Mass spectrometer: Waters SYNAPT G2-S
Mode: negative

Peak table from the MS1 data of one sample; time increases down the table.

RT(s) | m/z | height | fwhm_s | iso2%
492 | 826.554 | 2.3e3 | 23 | -
492 | 898.568 | 7.9e2 | 16 | -
492 | 747.561 | 6.9e2 | 22 | -
492 | 819.568 | 3.6e2 | 13 | -
493 | 699.333 | 1.9e3 | 4 | -
493 | 223.133 | 1.8e3 | 4 | -
493 | 925.506 | 9.9e2 | 5 | -
493 | 895.549 | 5.0e2 | 13 | -
493 | 922.573 | 4.2e2 | 22 | -
494 | 973.519 | 2.2e3 | 4 | -
494 | 679.228 | 2.1e3 | 9 | -
494 | 491.234 | 1.8e3 | 5 | -
494 | 485.288 | 1.7e3 | 6 | -
494 | 537.234 | 1.6e3 | 12 | -
494 | 363.290 | 1.5e3 | 7 | -
494 | 747.215 | 7.6e2 | 9 | -
494 | 902.523 | 7.0e2 | 14 | -
494 | 637.166 | 6.6e2 | 8 | -
494 | 774.508 | 6.1e2 | 5 | -
494 | 1042.509 | 5.9e2 | 7 | -
494 | 351.181 | 3.6e2 | 8 | -
496 | 835.527 | 3.4e3 | 7 | -
496 | 519.293 | 1.4e3 | 7 | -
496 | 814.542 | 7.0e2 | 12 | -
496 | 399.185 | 5.4e2 | 24 | -
496 | 727.328 | 5.1e2 | 30 | -
496 | 279.613 | 4.5e2 | 15 | -
497 | 251.132 | 3.4e3 | 6 | -
497 | 329.152 | 2.4e3 | 9 | -
497 | 551.220 | 1.6e3 | 4 | -
497 | 408.091 | 1.5e3 | 6 | -
497 | 593.270 | 1.2e3 | 11 | -
497 | 699.396 | 1.2e3 | 8 | -
497 | 407.907 | 1.1e3 | 6 | -
497 | 469.295 | 7.6e2 | 4 | -
497 | 478.288 | 7.5e2 | 12 | -
497 | 377.199 | 5.3e2 | 10 | -
497 | 897.489 | 4.7e2 | 13 | -
498 | 853.518 | 4.0e3 | 3 | -
498 | 389.268 | 3.5e3 | 4 | -
498 | 194.906 | 3.0e3 | 3 | -
498 | 1190.849 | 2.7e3 | 6 | -
498 | 1186.820 | 2.6e3 | 4 | 79
498 | 895.505 | 2.2e3 | 7 | -
498 | 1192.770 | 2.1e3 | 7 | -
498 | 408.078 | 1.5e3 | 3 | -
498 | 408.182 | 1.4e3 | 3 | -
498 | 1138.820 | 1.3e3 | 3 | -
498 | 1163.820 | 1.2e3 | 4 | -
498 | 371.258 | 1.1e3 | 3 | -
498 | 408.207 | 1.1e3 | 3 | -
498 | 408.035 | 1.1e3 | 6 | -
498 | 999.444 | 1.0e3 | 7 | -
498 | 978.464 | 1.0e3 | 6 | -
498 | 499.303 | 9.3e2 | 4 | -
498 | 313.156 | 8.4e2 | 9 | -
498 | 922.490 | 6.7e2 | 19 | -
498 | 383.155 | 6.3e2 | 43 | -
498 | 283.111 | 5.4e2 | 16 | -
499 | 497.292 | 8.1e2 | 11 | -
499 | 341.187 | 5.8e2 | 11 | -
499 | 466.323 | 4.2e2 | 5 | -
499 | 613.246 | 4.0e2 | 8 | -
501 | 661.357 | 3.7e3 | 4 | -
501 | 485.326 | 2.3e3 | 5 | -
501 | 729.343 | 1.3e3 | 5 | -
501 | 505.132 | 7.4e2 | 38 | -
501 | 1083.532 | 5.2e2 | 4 | -
501 | 365.196 | 4.0e2 | 32 | -
501 | 819.568 | 3.9e2 | 20 | -
502 | 825.575 | 3.6e3 | 3 | -
502 | 283.137 | 1.0e3 | 12 | -
502 | 793.535 | 7.7e2 | 28 | -
502 | 769.551 | 6.8e2 | 18 | -
503 | 480.287 | 3.6e3 | 4 | -
503 | 491.297 | 3.3e3 | 4 | -
503 | 495.234 | 3.0e3 | 4 | -
503 | 1181.900 | 2.8e3 | 4 | -
503 | 525.268 | 2.8e3 | 4 | -
503 | 667.257 | 2.0e3 | 4 | -
503 | 950.583 | 1.9e3 | 4 | -
503 | 1148.840 | 1.4e3 | 3 | -
503 | 603.213 | 1.3e3 | 4 | -
503 | 873.562 | 9.9e2 | 6 | -
503 | 521.252 | 8.7e2 | 4 | -
503 | 593.253 | 7.3e2 | 4 | -
503 | 806.563 | 5.9e2 | 7 | -
503 | 516.270 | 4.4e2 | 7 | -
503 | 319.194 | 4.3e2 | 15 | -
504 | 402.231 | 3.2e3 | 5 | -
504 | 645.324 | 2.8e3 | 4 | -
504 | 527.255 | 1.6e3 | 6 | -
504 | 595.244 | 9.1e2 | 5 | -
504 | 656.363 | 7.4e2 | 7 | -
504 | 477.280 | 5.9e2 | 10 | -
504 | 281.139 | 4.3e2 | 5 | -
504 | 783.352 | 4.1e2 | 17 | -
505 | 339.073 | 1.8e3 | 6 | -
505 | 1135.526 | 1.1e3 | 7 | -
505 | 149.061 | 9.6e2 | 9 | -
505 | 445.185 | 8.5e2 | 7 | -
505 | 326.140 | 7.9e2 | 7 | -
505 | 715.326 | 5.5e2 | 11 | -
505 | 774.540 | 5.0e2 | 12 | -
505 | 249.151 | 4.3e2 | 5 | -
507 | 271.206 | 3.4e3 | 4 | -
507 | 471.310 | 1.9e3 | 5 | -
507 | 596.319 | 8.8e2 | 7 | -
507 | 1113.542 | 8.7e2 | 5 | -
507 | 189.129 | 8.0e2 | 6 | -
507 | 233.118 | 7.4e2 | 8 | -
507 | 130.966 | 6.7e2 | 19 | -
507 | 433.131 | 6.5e2 | 9 | -
507 | 180.973 | 6.0e2 | 8 | -
508 | 261.114 | 2.7e3 | 5 | -
508 | 721.373 | 2.0e3 | 5 | -
508 | 174.956 | 1.8e3 | 23 | -
508 | 353.233 | 1.0e3 | 7 | -
508 | 900.490 | 5.7e2 | 9 | -
508 | 697.317 | 5.1e2 | 9 | -
508 | 288.618 | 4.6e2 | 11 | -
508 | 337.118 | 4.0e2 | 13 | -
509 | 112.986 | 1.7e3 | 15 | -
509 | 795.567 | 1.3e3 | 27 | -
509 | 862.428 | 1.2e3 | 8 | -
509 | 377.233 | 1.0e3 | 5 | -
509 | 711.333 | 6.2e2 | 12 | -
509 | 774.503 | 4.7e2 | 12 | -
509 | 242.943 | 4.6e2 | 8 | -
510 | 295.137 | 1.2e3 | 5 | -
510 | 192.082 | 1.1e3 | 70 | -
510 | 612.328 | 1.1e3 | 47 | -
510 | 248.960 | 9.0e2 | 15 | -
510 | 635.277 | 7.3e2 | 6 | -
510 | 545.307 | 6.4e2 | 10 | -
510 | 498.263 | 5.3e2 | 7 | -
511 | 307.158 | 2.7e3 | 4 | -
511 | 498.929 | 2.4e3 | 3 | -
511 | 902.514 | 1.6e3 | 18 | -
511 | 699.335 | 1.5e3 | 4 | -
511 | 569.270 | 1.3e3 | 8 | -
511 | 455.315 | 1.1e3 | 4 | -
511 | 926.567 | 9.6e2 | 14 | -
511 | 274.885 | 7.2e2 | 42 | -
511 | 930.594 | 6.7e2 | 32 | -
511 | 901.502 | 4.9e2 | 19 | -
511 | 899.562 | 4.1e2 | 11 | -
511 | 746.560 | 3.8e2 | 7 | -
511 | 268.868 | 3.7e2 | 12 | -
512 | 313.238 | 4.0e3 | 4 | -
512 | 389.269 | 3.1e3 | 3 | -
512 | 221.154 | 2.3e3 | 4 | -
512 | 505.255 | 1.7e3 | 11 | -
512 | 387.254 | 1.2e3 | 6 | -
512 | 381.226 | 9.6e2 | 5 | -
512 | 200.080 | 7.4e2 | 47 | -
512 | 317.212 | 6.1e2 | 4 | -
512 | 904.591 | 5.9e2 | 23 | -
512 | 342.872 | 4.7e2 | 25 | -
513 | 295.158 | 3.2e3 | 5 | -
513 | 257.176 | 2.6e3 | 6 | -
513 | 1037.525 | 2.4e3 | 4 | -
513 | 263.168 | 2.2e3 | 17 | -
513 | 242.071 | 9.8e2 | 38 | -
513 | 588.329 | 8.9e2 | 19 | -
513 | 834.518 | 8.0e2 | 14 | -
513 | 967.468 | 4.8e2 | 8 | -
513 | 868.530 | 4.4e2 | 15 | -
513 | 951.548 | 4.2e2 | 14 | -
514 | 529.255 | 2.2e3 | 4 | -
514 | 335.222 | 1.4e3 | 7 | -
514 | 832.502 | 1.1e3 | 38 | -
514 | 305.179 | 1.1e3 | 10 | -
514 | 480.307 | 9.3e2 | 37 | -
514 | 242.074 | 6.7e2 | 11 | -
514 | 1010.459 | 3.8e2 | 13 | -
514 | 893.532 | 3.7e2 | 17 | -
515 | 307.194 | 1.7e3 | 13 | -
515 | 924.490 | 9.2e2 | 12 | -
515 | 339.074 | 9.1e2 | 5 | -
515 | 297.118 | 8.1e2 | 19 | -
515 | 820.562 | 6.4e2 | 19 | -
515 | 276.172 | 4.2e2 | 10 | -
516 | 267.114 | 3.0e3 | 5 | -
516 | 384.220 | 2.8e3 | 6 | -
516 | 471.310 | 2.3e3 | 4 | -
516 | 663.273 | 2.2e3 | 5 | -
516 | 717.322 | 2.0e3 | 5 | -
516 | 149.061 | 1.4e3 | 11 | -
516 | 455.240 | 9.6e2 | 8 | -
516 | 350.125 | 6.7e2 | 5 | -
516 | 747.388 | 6.2e2 | 9 | -
516 | 923.576 | 5.2e2 | 31 | -
516 | 528.273 | 5.0e2 | 7 | -
516 | 819.550 | 4.6e2 | 15 | -
516 | 1050.638 | 3.8e2 | 5 | -
518 | 1022.706 | 2.3e3 | 7 | 28
518 | 405.064 | 2.2e3 | 7 | -
518 | 553.284 | 2.0e3 | 5 | -
518 | 759.202 | 1.7e3 | 6 | -
